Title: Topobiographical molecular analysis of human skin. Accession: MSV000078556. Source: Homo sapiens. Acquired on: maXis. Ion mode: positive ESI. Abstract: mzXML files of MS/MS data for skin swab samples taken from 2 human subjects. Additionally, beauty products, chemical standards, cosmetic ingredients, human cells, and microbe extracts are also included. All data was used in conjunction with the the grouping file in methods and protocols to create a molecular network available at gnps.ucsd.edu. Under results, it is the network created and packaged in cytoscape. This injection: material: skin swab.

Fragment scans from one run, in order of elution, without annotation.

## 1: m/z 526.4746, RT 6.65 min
133.039	19.5
177.051	13.4
183.148	3.8
221.060	7.3
227.045	5.9
227.156	3.3
265.066	4.7
271.166	11.0
283.077	5.1
309.081	4.2
315.177	7.1
327.086	42.4
328.087	9.5
329.091	3.8
509.225	100.0
510.228	37.3
511.232	7.1
512.236	4.3

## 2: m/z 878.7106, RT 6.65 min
131.024	30.4
133.039	38.5
177.050	23.0
183.140	36.5
221.058	24.3
271.166	20.3
285.034	16.9
315.182	25.0
353.086	32.4
376.068	21.6
438.096	17.6
652.110	17.6
740.568	17.6
773.298	33.8
848.438	17.6
852.577	17.6
861.312	100.0
862.309	64.9

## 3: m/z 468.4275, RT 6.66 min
133.086	25.5
169.196	5.7
177.112	20.5
213.222	6.3
221.139	7.3
257.248	19.8
265.165	3.4
283.176	27.2
284.179	6.2
301.273	7.4
362.222	8.0
362.729	2.9
363.310	3.1
407.340	3.8
451.363	100.0
452.367	26.7
453.369	4.7
461.840	3.1

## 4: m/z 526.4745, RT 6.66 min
127.148	2.9
133.086	16.8
177.111	8.6
183.210	4.4
195.120	3.7
221.139	6.6
227.234	3.4
265.162	3.6
271.264	7.4
283.176	3.4
315.287	9.2
316.291	3.8
327.201	33.9
328.203	11.5
509.405	100.0
510.409	36.1
511.412	7.4
512.414	2.9

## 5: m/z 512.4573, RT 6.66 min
133.086	36.3
177.112	19.6
178.114	6.8
183.220	6.8
213.221	11.9
221.136	19.6
257.248	12.5
265.165	11.0
301.273	27.6
327.199	33.5
328.199	8.9
406.244	6.3
451.363	6.7
495.391	100.0
496.392	36.6
497.397	15.0
509.407	12.3
510.401	6.5

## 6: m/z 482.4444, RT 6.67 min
117.091	2.0
133.086	15.9
177.112	10.6
195.123	2.2
199.124	2.7
221.138	8.7
222.143	2.0
239.146	3.9
271.262	9.9
272.268	2.6
283.175	46.5
284.178	8.4
285.183	2.0
315.288	6.3
377.328	3.2
465.378	100.0
466.381	24.0
467.387	4.1

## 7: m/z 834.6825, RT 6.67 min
117.089	9.8
133.084	29.4
177.115	21.7
179.128	12.5
221.137	21.7
227.233	10.9
265.166	12.7
272.274	9.8
315.291	14.6
316.291	10.3
353.220	10.3
485.312	9.8
635.385	11.9
737.518	16.4
817.586	100.0
818.601	36.1
819.588	14.6
820.610	13.5

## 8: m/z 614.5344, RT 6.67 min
133.087	18.6
173.154	4.0
177.110	14.4
183.211	5.8
221.140	14.8
265.167	4.6
271.264	8.0
309.191	7.0
315.290	12.1
327.200	3.4
337.107	3.7
371.230	3.1
415.256	22.9
416.256	5.5
579.433	3.9
597.459	100.0
598.461	24.7
599.460	7.2

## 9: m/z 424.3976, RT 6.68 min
127.152	3.6
133.085	29.5
151.098	3.6
175.095	3.7
177.110	9.4
195.123	4.8
213.220	4.0
214.228	3.8
221.141	7.1
239.149	50.5
240.153	9.4
257.246	12.0
301.275	7.8
363.312	4.0
407.337	100.0
408.342	29.2
409.345	6.0
421.352	6.3

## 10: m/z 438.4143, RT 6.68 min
127.145	2.0
133.086	19.3
155.098	1.9
177.112	11.8
183.209	4.6
195.121	2.5
221.136	8.2
227.237	3.4
239.149	60.4
240.153	7.6
241.152	2.0
271.261	3.0
279.204	2.5
315.289	3.3
406.265	5.2
421.353	100.0
422.357	29.0
423.354	3.8

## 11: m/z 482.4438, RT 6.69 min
127.148	3.1
133.086	22.2
177.112	18.6
183.210	4.1
221.137	5.3
227.236	2.9
239.145	7.3
265.165	2.9
271.260	7.9
283.176	65.3
284.175	7.0
285.181	2.8
315.289	6.6
340.217	2.8
421.354	4.2
465.379	100.0
466.382	30.0
467.386	5.1

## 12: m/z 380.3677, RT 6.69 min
107.072	3.0
113.133	5.7
133.086	20.1
151.097	8.8
169.196	6.2
177.113	7.5
195.123	50.4
196.124	8.2
213.216	3.1
257.246	14.3
259.246	2.9
301.271	3.2
307.151	2.7
320.289	4.4
363.311	100.0
364.315	18.2
365.311	3.1
378.334	5.2

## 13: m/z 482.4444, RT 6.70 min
133.087	18.2
134.089	1.7
177.113	12.1
178.117	1.9
183.210	4.5
195.123	1.8
221.137	5.4
239.150	3.0
265.163	4.2
271.263	5.6
272.269	1.8
283.176	48.6
284.177	7.2
315.290	4.5
316.293	1.8
465.380	100.0
466.383	29.0
467.381	3.6

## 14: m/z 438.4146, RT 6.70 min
127.147	3.0
133.086	21.4
151.096	3.8
155.102	3.8
177.112	16.4
183.211	3.8
199.123	3.6
221.138	4.6
239.098	3.3
239.149	73.2
240.153	7.2
241.149	2.7
271.262	7.8
307.172	3.0
315.286	10.0
377.329	3.0
421.352	100.0
422.354	35.3

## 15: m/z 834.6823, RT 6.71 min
133.086	66.0
177.112	28.3
365.134	25.2
487.253	20.1
529.327	27.0
533.596	15.7
535.430	17.0
587.612	16.4
635.399	22.0
691.966	16.4
737.502	51.5
738.503	22.0
752.533	18.9
784.193	15.7
817.589	100.0
818.592	66.0
831.477	15.7
832.583	20.8

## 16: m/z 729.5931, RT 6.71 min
131.068	41.5
133.086	87.2
162.120	20.2
175.096	40.4
177.113	100.0
183.209	35.1
221.139	79.2
227.202	21.3
251.081	21.8
265.162	38.8
271.262	95.7
315.287	53.2
327.202	20.7
353.218	35.1
441.268	34.6
547.329	53.7
548.339	25.0
725.461	23.4

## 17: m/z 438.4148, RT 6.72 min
125.131	3.3
127.150	4.9
133.086	26.3
134.087	3.3
151.098	3.2
177.112	21.1
178.113	3.0
183.210	7.4
195.121	8.2
221.138	3.4
227.237	5.3
239.149	97.5
240.150	18.1
241.156	4.5
285.172	3.0
421.353	100.0
422.356	22.6
423.356	9.8

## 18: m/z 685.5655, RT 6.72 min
117.089	19.0
131.071	17.2
133.086	75.7
134.089	19.4
177.111	100.0
178.113	30.2
183.210	29.1
221.140	34.7
227.238	19.0
265.165	39.5
271.263	47.8
283.173	20.2
309.192	54.8
315.287	42.9
397.240	21.3
441.275	21.6
503.306	56.3
504.314	21.3

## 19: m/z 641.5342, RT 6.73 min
133.085	60.5
161.116	15.8
175.096	14.4
177.112	58.6
183.211	25.4
221.138	55.5
265.164	31.5
271.264	32.5
309.191	20.5
315.289	40.4
325.199	100.0
326.204	22.8
337.104	82.1
338.108	26.6
341.173	48.2
353.217	18.1
459.280	86.1
460.284	22.1

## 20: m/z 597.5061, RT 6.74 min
133.086	87.4
134.089	13.6
175.094	17.9
177.113	79.1
178.115	13.4
183.211	16.0
221.138	45.1
227.239	27.7
265.161	13.4
271.264	25.1
283.176	15.1
315.290	16.4
327.201	14.5
371.230	16.8
415.254	100.0
416.258	20.4
553.425	15.3
595.415	12.8

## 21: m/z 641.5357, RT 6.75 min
133.086	55.0
161.115	10.8
177.112	61.2
183.212	12.2
221.138	46.7
265.165	14.0
266.166	10.5
271.262	21.5
315.287	27.5
325.198	100.0
326.202	24.2
337.105	82.5
338.108	19.6
339.112	10.5
341.167	11.0
459.280	51.7
460.278	11.8
553.432	18.6

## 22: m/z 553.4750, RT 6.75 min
133.086	94.0
134.090	12.8
161.116	7.0
177.112	74.1
178.117	8.3
179.130	7.0
183.211	24.0
221.137	33.9
265.164	14.2
271.264	15.0
283.174	26.0
309.188	9.6
315.289	20.0
316.294	9.1
327.201	7.0
353.215	8.5
371.227	100.0
372.231	19.0

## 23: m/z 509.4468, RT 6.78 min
113.131	7.1
125.132	7.9
127.148	6.2
133.086	57.1
177.113	39.1
178.112	5.9
183.210	6.4
221.138	16.1
227.240	10.1
239.150	13.6
265.165	9.7
271.262	21.6
283.174	12.7
315.288	17.6
327.201	100.0
328.204	12.3
421.351	7.1
465.380	7.9

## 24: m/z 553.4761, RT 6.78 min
113.132	10.9
117.091	7.9
133.086	100.0
177.112	65.1
178.119	14.1
183.212	11.9
221.139	30.7
227.239	17.6
265.163	26.5
271.263	26.9
283.176	25.1
315.290	26.3
316.294	10.3
327.198	9.7
371.228	98.8
372.230	10.5
550.350	8.1
551.328	12.3

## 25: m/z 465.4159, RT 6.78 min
127.147	6.5
133.085	47.8
134.085	4.4
177.112	30.2
183.208	14.1
195.120	11.7
196.125	6.9
221.138	4.5
227.240	6.0
239.147	21.2
265.159	4.7
271.260	14.2
283.175	100.0
284.176	17.3
315.288	5.7
377.322	4.6
422.367	4.8
448.314	4.5

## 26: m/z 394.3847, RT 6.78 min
107.070	1.3
113.135	1.1
127.147	2.1
133.087	13.9
134.087	2.4
151.099	2.7
155.099	2.1
177.112	9.1
183.208	2.6
195.123	100.0
196.125	10.4
197.129	2.1
271.267	1.5
296.186	1.2
309.182	1.6
377.326	46.2
378.328	9.8
379.334	2.7

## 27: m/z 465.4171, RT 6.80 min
113.134	5.5
124.998	3.2
133.086	45.7
134.090	6.0
177.112	28.6
179.118	3.0
183.211	10.2
195.118	4.7
221.140	6.1
239.149	9.3
271.262	8.1
272.266	7.1
283.175	100.0
284.178	10.4
285.182	4.5
315.288	5.3
421.346	4.8
422.354	3.8

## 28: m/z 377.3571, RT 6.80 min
99.113	2.8
127.146	3.3
133.086	49.3
134.091	6.8
141.164	4.7
151.096	10.9
177.112	15.4
178.118	3.0
183.214	5.9
195.123	100.0
195.174	3.1
196.127	15.8
197.130	3.7
227.234	4.4
247.011	3.1
327.653	3.1
333.303	4.5
339.106	3.0

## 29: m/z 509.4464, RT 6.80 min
133.085	32.8
141.167	6.7
177.112	27.8
178.116	6.9
183.208	14.2
221.140	11.4
227.237	8.2
239.149	12.9
240.141	7.5
271.263	14.6
272.264	6.3
274.183	6.5
283.175	9.3
309.191	6.7
315.290	16.6
327.200	100.0
328.206	10.8
465.377	9.3

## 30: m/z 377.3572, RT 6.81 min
97.098	1.9
107.069	5.7
111.118	2.3
113.133	3.3
127.148	4.0
133.086	36.1
134.089	2.6
141.162	2.8
144.075	3.3
151.096	8.9
177.112	14.6
183.212	3.7
195.061	2.1
195.123	100.0
196.126	13.8
197.129	1.9
227.236	2.2
271.259	2.5

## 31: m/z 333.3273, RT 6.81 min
105.033	28.1
107.068	3.7
114.133	3.6
133.085	8.8
142.168	4.4
149.060	65.1
150.065	3.9
151.096	100.0
152.101	4.9
178.989	3.6
205.085	3.6
228.194	3.6
261.179	4.3
272.103	4.3
304.255	3.7
306.747	3.7
310.162	3.6
330.767	3.9

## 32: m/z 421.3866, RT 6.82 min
117.094	4.1
127.147	6.5
133.086	35.8
134.090	7.0
141.162	4.4
151.098	6.0
177.113	15.4
178.116	4.4
183.207	5.5
195.123	7.0
221.138	3.2
227.237	4.7
239.149	100.0
240.150	10.0
259.157	3.1
273.098	3.5
294.128	3.6
377.328	3.2

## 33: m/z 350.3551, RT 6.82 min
89.061	2.0
97.069	1.8
108.073	1.7
110.967	1.7
113.132	2.6
127.149	4.2
133.085	14.2
141.168	2.2
150.921	1.8
151.097	100.0
152.101	7.2
183.211	4.0
184.216	2.5
274.196	1.8
298.697	1.8
307.193	2.0
333.300	29.7
334.300	9.0

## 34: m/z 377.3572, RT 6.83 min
89.061	2.5
97.100	2.5
107.074	5.7
113.132	5.2
127.150	7.0
133.086	33.0
141.163	4.4
151.098	6.6
177.113	17.6
183.211	9.9
195.123	100.0
196.127	13.1
197.124	4.0
199.146	2.7
245.068	2.7
272.264	2.6
333.281	3.2
374.776	2.6

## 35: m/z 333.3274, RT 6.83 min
91.050	4.3
105.034	13.1
107.068	4.5
111.844	4.5
127.150	8.6
133.086	32.0
134.094	4.8
141.163	7.3
149.060	52.4
150.066	12.2
151.097	100.0
152.100	14.3
155.139	6.6
250.177	4.5
280.197	5.7
300.204	5.0
308.899	5.0
319.752	5.2

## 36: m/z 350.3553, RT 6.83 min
87.005	1.8
95.087	1.7
107.070	3.4
127.147	3.2
128.150	1.7
133.086	10.9
141.166	2.5
151.097	100.0
152.099	9.0
183.209	3.7
184.213	1.9
218.153	1.7
230.151	2.6
243.108	1.7
271.263	3.9
333.300	26.3
334.304	3.7
341.689	2.7

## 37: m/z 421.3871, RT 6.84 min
109.101	4.5
111.116	4.9
113.134	8.3
125.132	8.9
127.146	12.5
133.085	65.3
134.089	4.5
177.015	4.7
177.113	36.5
183.213	11.1
227.233	6.5
228.246	6.9
231.153	4.7
239.149	100.0
240.154	20.7
243.161	4.9
315.289	6.4
327.276	5.1

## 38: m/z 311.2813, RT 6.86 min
105.032	81.5
114.952	85.2
143.142	74.1
177.166	92.6
186.099	81.5
200.141	77.8
205.122	70.4
207.051	74.1
208.105	70.4
241.171	81.5
253.211	81.5
261.070	77.8
283.184	74.1
297.712	81.5
300.211	100.0
309.200	70.4

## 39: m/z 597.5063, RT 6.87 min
117.089	13.7
125.136	12.6
131.069	12.6
133.086	83.1
177.111	49.1
178.115	18.1
183.210	22.5
221.138	35.7
222.139	17.5
227.242	14.3
265.162	10.8
271.260	22.8
283.170	10.8
315.289	20.5
327.202	10.8
371.229	14.0
415.253	100.0
417.260	12.3

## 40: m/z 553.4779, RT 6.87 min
131.073	10.0
133.087	49.1
134.090	9.2
177.112	61.4
178.113	10.5
183.210	16.0
221.137	27.3
227.236	12.9
265.165	14.4
271.260	23.6
283.177	21.3
309.191	8.1
315.289	18.9
327.203	10.0
371.227	100.0
373.237	11.3
465.375	9.4
551.342	8.4

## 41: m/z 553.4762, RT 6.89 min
117.091	11.2
127.150	9.2
133.086	74.0
161.119	7.6
177.112	58.2
183.210	34.8
221.139	20.6
222.142	6.4
239.145	6.7
265.164	17.9
271.263	13.5
283.171	13.5
315.289	14.0
316.289	7.1
327.205	14.5
371.226	100.0
372.229	7.9
421.350	6.2

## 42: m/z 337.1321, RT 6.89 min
111.116	70.0
114.137	86.7
130.999	83.4
151.099	56.7
152.102	83.4
196.021	70.0
221.114	73.3
239.058	66.7
297.173	100.0
321.276	76.7
334.734	66.7
335.213	83.4

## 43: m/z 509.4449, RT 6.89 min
133.087	69.9
134.091	8.0
177.112	58.3
183.210	14.2
221.136	44.3
239.152	21.1
266.167	8.0
271.261	7.3
283.171	5.7
309.191	6.5
315.289	18.0
327.202	100.0
328.204	16.1
329.208	6.9
403.348	7.1
421.362	7.7
451.245	5.9
466.380	6.1

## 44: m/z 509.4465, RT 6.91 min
113.131	7.0
128.150	10.0
133.085	61.9
177.112	38.9
183.210	12.5
221.141	22.6
265.164	6.4
271.257	10.6
272.258	10.4
283.177	16.2
284.175	6.4
315.289	15.3
327.201	100.0
328.202	16.4
329.205	10.2
359.313	7.9
421.352	9.1
465.382	13.2

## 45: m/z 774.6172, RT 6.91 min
133.085	17.6
201.045	7.6
230.039	7.9
245.147	8.2
251.143	7.6
255.233	100.0
256.238	14.9
335.185	8.2
404.223	7.9
417.245	10.3
527.929	8.8
591.366	8.5
599.333	8.2
658.306	8.5
757.526	13.4
758.532	7.9
762.942	7.9
772.585	10.0

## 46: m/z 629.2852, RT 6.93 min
103.048	32.4
105.034	100.0
136.926	33.8
150.063	33.8
161.129	32.4
163.073	67.6
185.081	33.8
233.071	36.6
246.165	33.8
294.234	36.6
297.184	33.8
337.105	52.1
338.126	71.8
376.726	36.6
443.307	33.8
468.254	39.4
524.423	33.8
546.360	35.2

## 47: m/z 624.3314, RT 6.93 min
105.033	60.2
106.034	14.4
149.063	10.2
159.124	9.5
163.075	100.0
164.078	11.6
221.118	12.7
283.221	10.2
311.256	22.2
312.270	13.7
336.206	9.5
337.106	75.3
338.105	10.6
369.134	25.3
394.299	9.5
427.181	9.5
427.360	20.4
622.445	15.1

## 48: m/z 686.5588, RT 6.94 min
133.087	11.6
155.087	2.5
177.113	4.4
221.137	4.2
225.121	2.4
227.133	2.4
255.232	100.0
256.237	15.4
257.229	2.9
337.104	2.4
355.283	4.3
356.279	3.3
365.131	5.8
503.309	2.9
667.442	2.5
669.477	26.4
670.479	8.0
671.492	3.1

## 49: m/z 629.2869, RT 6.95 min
106.033	48.1
127.078	59.5
135.113	32.9
154.083	34.2
163.077	100.0
190.120	36.7
255.232	48.1
261.111	97.5
277.184	39.2
289.239	34.2
325.199	67.1
326.203	41.8
337.098	36.7
389.243	53.2
409.130	38.0
439.314	34.2
446.374	36.7
611.488	35.4

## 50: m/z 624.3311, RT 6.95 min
105.033	32.4
159.118	6.7
163.075	100.0
164.081	11.4
221.118	28.4
255.232	45.1
265.161	6.6
311.256	5.5
325.201	5.3
337.106	16.5
369.137	24.3
409.364	5.5
427.170	6.9
427.358	12.2
445.369	14.6
605.429	6.6
620.450	5.2
621.444	5.5

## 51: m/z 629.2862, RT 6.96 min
105.034	73.5
116.085	32.5
125.060	31.3
146.112	31.3
148.016	30.1
163.073	84.4
164.087	34.9
166.126	30.1
170.101	32.5
255.232	82.0
256.235	62.7
257.246	50.6
261.113	100.0
325.191	45.8
326.210	30.1
337.102	37.4
611.457	48.2
626.287	42.2

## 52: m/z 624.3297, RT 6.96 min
105.034	47.4
163.076	100.0
164.077	12.5
221.116	22.9
222.117	6.1
255.231	27.7
261.105	6.1
309.205	5.6
311.256	8.3
325.199	6.1
337.106	29.0
338.106	5.6
369.133	9.8
427.178	5.6
427.356	5.7
445.372	5.7
620.444	9.6
621.440	8.6

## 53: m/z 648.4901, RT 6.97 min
105.036	13.5
146.092	6.9
171.137	6.6
265.169	6.9
328.925	7.2
337.105	100.0
338.109	27.6
343.146	8.6
348.258	6.4
365.134	15.5
393.229	6.4
419.087	6.6
434.049	6.4
467.398	6.4
540.308	7.5
567.336	7.2
612.418	6.6
645.206	8.8

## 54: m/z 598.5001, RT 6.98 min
133.086	6.5
177.111	8.0
221.139	4.4
243.151	2.7
255.232	100.0
256.235	22.4
265.165	3.0
299.256	2.2
311.259	2.2
343.292	1.7
365.144	2.2
387.311	1.9
415.253	5.0
581.423	28.8
582.428	11.7
583.432	2.8
584.429	2.0
595.425	2.2

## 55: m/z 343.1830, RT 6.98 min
89.035	2.7
105.033	41.5
107.083	3.0
109.099	2.6
111.118	3.6
121.102	5.4
123.043	2.7
152.000	3.3
163.076	100.0
164.080	17.6
177.034	2.7
229.090	4.0
233.107	3.0
238.078	3.0
247.092	3.1
293.174	3.1
301.149	2.7
310.172	3.6

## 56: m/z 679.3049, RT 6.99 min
91.057	2.9
113.097	2.7
121.066	2.8
131.065	2.9
133.083	3.2
144.078	3.0
161.116	3.4
235.176	3.0
243.146	5.1
305.137	2.8
337.105	62.2
338.107	9.5
365.137	100.0
366.140	35.8
367.147	3.7
397.162	2.8
663.465	2.8
677.478	7.0

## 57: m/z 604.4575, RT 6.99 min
105.033	46.6
149.056	7.8
151.109	7.5
163.076	100.0
164.080	17.1
221.122	17.4
261.108	23.7
311.227	7.8
317.179	7.8
365.137	44.4
366.139	17.1
394.315	7.5
418.261	8.1
419.334	10.8
431.720	7.5
447.254	8.1
480.804	7.8
589.424	7.8

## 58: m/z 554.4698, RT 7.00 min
121.103	4.8
133.085	11.6
177.113	5.0
221.137	4.3
240.101	3.5
255.232	100.0
256.233	23.7
257.237	5.7
271.166	3.5
282.130	5.5
309.191	3.7
315.286	4.3
327.199	5.8
371.227	11.9
537.401	34.7
538.408	5.8
539.405	4.3
547.359	3.5

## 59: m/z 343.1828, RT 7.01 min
105.033	40.1
106.040	4.7
132.084	3.6
132.101	3.1
151.111	3.1
163.076	100.0
164.080	15.1
177.013	2.8
201.146	2.8
209.997	3.3
249.143	3.9
286.180	3.1
291.165	3.1
301.077	3.1
302.005	2.9
305.154	3.3
308.274	5.4
327.248	3.5

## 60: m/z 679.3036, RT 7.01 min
177.108	3.7
221.136	10.1
335.965	3.8
337.104	81.1
338.107	13.8
365.135	100.0
366.141	32.4
367.145	6.5
507.362	3.9
667.462	6.0
667.971	4.4
668.471	7.7
669.443	7.5
669.938	11.7
670.433	4.9
675.974	5.0
676.479	6.6
677.478	5.3

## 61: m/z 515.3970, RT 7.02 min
123.120	40.0
142.997	40.0
179.065	43.3
187.126	41.6
215.142	45.0
215.165	40.0
227.127	53.3
253.211	41.6
258.190	40.0
275.201	43.3
335.255	41.6
364.245	40.0
421.351	100.0
452.322	43.3
471.309	40.0
497.349	48.3
513.312	43.3
513.353	65.0

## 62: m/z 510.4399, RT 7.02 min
111.112	4.8
133.086	14.1
177.111	8.1
221.140	6.7
227.199	5.6
241.147	4.4
254.986	4.4
255.232	100.0
256.241	25.4
264.182	4.4
283.179	9.4
327.201	10.0
328.201	4.4
377.332	7.0
403.052	4.6
489.334	4.4
493.374	21.7
494.369	7.8

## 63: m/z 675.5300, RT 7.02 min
95.048	4.1
133.085	5.7
163.074	5.9
177.113	6.2
200.127	6.3
253.199	5.4
337.103	76.6
338.107	5.4
343.157	5.7
360.181	6.3
365.136	100.0
366.137	15.1
377.220	4.4
487.287	4.2
569.307	6.3
659.477	4.5
666.986	6.6
672.397	5.9

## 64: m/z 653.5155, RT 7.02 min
133.085	14.0
177.114	6.1
283.251	4.3
333.125	4.4
337.105	100.0
338.106	29.7
339.112	12.1
339.206	4.3
365.135	15.1
366.141	5.2
634.474	4.0
635.385	5.9
644.950	6.1
645.455	5.8
647.931	5.0
650.417	4.7
651.422	9.3
651.463	5.5

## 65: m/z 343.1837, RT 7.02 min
104.867	4.1
105.033	42.0
163.075	100.0
164.077	12.6
201.149	4.3
211.168	4.3
251.238	3.7
255.018	3.7
291.264	3.7
301.136	2.8
307.252	4.1
320.179	3.7
325.272	5.9
326.269	3.9
334.698	3.7
341.273	3.7

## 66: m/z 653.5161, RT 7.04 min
124.082	2.7
133.086	5.1
166.085	2.5
177.114	3.4
279.227	2.5
293.215	2.4
311.259	2.9
337.104	100.0
338.107	23.7
339.111	4.8
349.197	2.9
365.136	23.0
366.134	5.9
367.148	3.3
456.692	2.7
553.421	2.5
644.953	3.2
645.452	3.5

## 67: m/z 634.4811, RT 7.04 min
133.088	17.9
177.108	14.5
262.121	9.1
325.199	9.8
337.105	27.3
363.208	5.7
377.215	12.0
479.239	6.1
622.937	16.4
623.436	6.8
623.934	10.8
630.233	5.2
631.235	13.4
631.450	99.0
631.949	100.0
632.258	9.6
632.452	48.4
632.949	15.7

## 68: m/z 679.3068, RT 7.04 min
133.085	3.2
133.101	3.2
156.104	3.6
184.073	3.2
215.174	3.2
337.107	63.4
337.189	3.1
338.107	14.0
339.108	4.2
361.217	3.4
365.136	100.0
366.141	32.7
367.139	6.1
381.367	3.8
401.230	3.8
516.304	3.5
677.383	4.2
677.436	3.9

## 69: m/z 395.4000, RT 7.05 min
105.071	15.2
129.070	14.7
131.084	20.4
133.086	29.1
133.101	40.5
145.101	35.6
147.118	14.6
151.097	12.1
159.118	20.9
177.112	23.0
195.123	100.0
196.127	14.6
213.165	14.1
215.178	12.0
275.274	23.5
289.289	12.8
377.326	99.9
378.330	31.9

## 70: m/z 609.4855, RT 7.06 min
105.033	13.6
117.093	18.4
124.080	16.0
133.086	12.4
144.078	12.4
163.075	100.0
177.112	16.0
221.119	23.3
365.137	10.9
369.134	10.9
393.344	11.8
395.367	45.9
396.365	14.2
411.368	14.2
600.929	36.2
601.924	17.2
603.901	15.1
607.878	11.5

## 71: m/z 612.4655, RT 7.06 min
124.080	19.9
133.087	15.0
177.111	10.7
221.137	8.8
311.265	10.3
333.189	7.7
395.368	32.0
430.363	7.9
531.386	11.3
600.927	15.8
601.410	8.3
601.926	10.0
603.401	9.4
603.911	7.9
609.439	100.0
609.935	81.2
610.443	45.5
610.941	15.8

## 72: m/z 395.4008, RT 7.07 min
105.070	17.8
107.070	13.8
121.098	12.0
133.088	27.5
133.102	22.6
143.086	12.0
145.101	35.5
159.118	25.8
173.137	12.9
177.112	18.6
193.190	13.2
195.122	100.0
201.170	12.6
241.193	16.0
297.258	16.6
377.326	45.3
378.331	24.4
379.342	14.9

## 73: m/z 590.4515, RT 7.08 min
133.087	13.9
135.100	6.3
177.112	10.8
247.211	6.7
289.160	6.0
509.397	7.2
553.396	7.5
578.909	27.4
579.419	29.3
579.914	16.9
581.390	15.1
581.894	18.7
582.389	7.7
587.424	100.0
587.928	92.1
588.350	7.5
588.430	60.1
588.928	12.3

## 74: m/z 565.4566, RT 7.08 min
124.081	10.8
133.087	22.1
177.112	14.6
261.108	9.3
267.154	7.0
267.265	7.0
325.195	9.3
333.184	9.3
413.280	8.3
437.237	7.5
457.316	9.0
458.790	10.8
556.898	100.0
557.397	42.7
557.901	30.7
558.395	8.5
559.376	20.6
559.877	18.6
